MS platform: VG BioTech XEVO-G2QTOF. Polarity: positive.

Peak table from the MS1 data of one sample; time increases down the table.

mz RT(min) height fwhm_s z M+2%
186.982 10.49 3.7e2 1 - -
284.904 10.49 1.2e2 2 - -
110.022 10.50 1.8e2 2 - -
195.992 10.50 1.4e2 1 - -
190.961 10.50 1.2e2 3 - -
101.070 10.50 1.8e2 3 - -
449.111 10.50 1.7e2 2 - -
163.038 10.51 4.1e2 8 - -
182.961 10.51 2.5e2 12 - -
148.064 10.51 1.5e2 4 - -
328.318 10.51 1.2e2 2 - -
148.059 10.51 2.9e2 3 - -
286.907 10.51 2.2e2 1 - -
140.990 10.51 1.3e2 1 - -
173.130 10.51 1.1e2 1 - -
223.987 10.52 3.8e2 7 - -
186.979 10.52 3.7e2 10 - -
113.519 10.52 1.2e2 1 - -
283.274 10.52 1.9e2 4 - -
160.982 10.52 1.8e2 4 - -
284.268 10.52 1.7e2 3 - -
267.263 10.52 1.5e2 4 - -
188.955 10.53 1.6e2 4 - -
355.103 10.53 1.6e2 5 - -
279.234 10.56 1.8e2 4 - -
251.142 10.57 3.2e2 3 - -
284.911 10.57 2.7e2 5 - -
158.961 10.57 1.2e2 10 - -
186.983 10.57 3.7e2 2 - -
178.988 10.57 1.6e2 4 - -
149.929 10.57 1.6e2 6 - -
111.119 10.57 1.6e2 3 - -
132.531 10.57 1.4e2 3 - -
128.105 10.57 1.2e2 2 - -
195.994 10.57 1.7e2 5 - -
176.092 10.58 1.7e2 2 - -
121.064 10.59 1.6e2 3 - -
449.106 10.59 1.6e2 3 - -
174.957 10.59 1.2e2 2 - -
111.116 10.59 1.8e2 3 - -
149.934 10.59 1.2e2 2 - -
148.059 10.59 1.1e2 2 - -
112.518 10.59 3.8e2 10 - -
267.271 10.59 1.5e2 3 - -
623.253 10.59 1.3e2 2 - -
224.162 10.60 3.3e2 1 - -
199.166 10.60 1.8e2 2 - -
236.143 10.60 1.1e2 2 - -
141.981 10.60 1.7e2 2 - -
156.993 10.60 1.4e2 2 - -
142.991 10.61 1.2e2 2 - -
91.499 10.61 2.3e2 1 - -
190.957 10.61 1.3e2 2 - -
182.966 10.61 1.9e2 1 - -
160.100 10.61 1.3e2 2 - -
224.165 10.62 3.7e2 1 - -
92.501 10.62 1.1e2 5 - -
156.989 10.62 1.8e2 5 - -
104.106 10.62 1.2e2 4 - -
176.091 10.62 2.4e2 1 - -
171.147 10.62 2.0e2 4 - -
160.095 10.62 1.3e2 2 - -
195.991 10.62 1.3e2 2 - -
85.075 10.63 2.2e2 2 - -
99.513 10.63 1.5e2 3 - -
178.990 10.63 1.4e2 2 - -
251.137 10.64 3.7e2 6 - -
141.986 10.64 1.8e2 2 - -
176.953 10.64 1.3e2 2 - -
94.043 10.64 1.1e2 2 - -
223.988 10.65 4.5e2 5 - -
284.909 10.65 3.3e2 5 - -
284.271 10.65 1.3e2 1 - -
158.962 10.65 1.3e2 1 - -
255.231 10.66 2.8e2 3 - -
147.926 10.66 1.6e2 3 - -
89.505 10.66 1.2e2 3 - -
141.981 10.66 3.1e2 5 - -
267.261 10.66 1.7e2 1 - -
132.531 10.67 2.0e2 3 - -
121.065 10.67 2.0e2 3 - -
142.122 10.67 2.4e2 5 - -
140.991 10.67 1.5e2 2 - -
153.121 10.67 1.1e2 2 - -
158.958 10.68 1.2e2 1 - -
182.965 10.69 1.8e2 4 - -
227.200 10.69 1.3e2 2 - -
153.133 10.69 1.1e2 2 - -
140.996 10.70 2.8e2 5 - -
186.984 10.70 3.0e2 4 - -
195.992 10.70 2.0e2 6 - -
140.990 10.71 1.8e2 2 - -
256.915 10.71 1.7e2 3 - -
85.079 10.71 1.5e2 3 - -
148.060 10.71 1.5e2 3 - -
160.982 10.71 1.3e2 3 - -
112.519 10.73 4.9e2 3 - -
186.981 10.73 4.4e2 4 - -
284.267 10.73 1.8e2 4 - -
99.512 10.73 1.4e2 5 - -
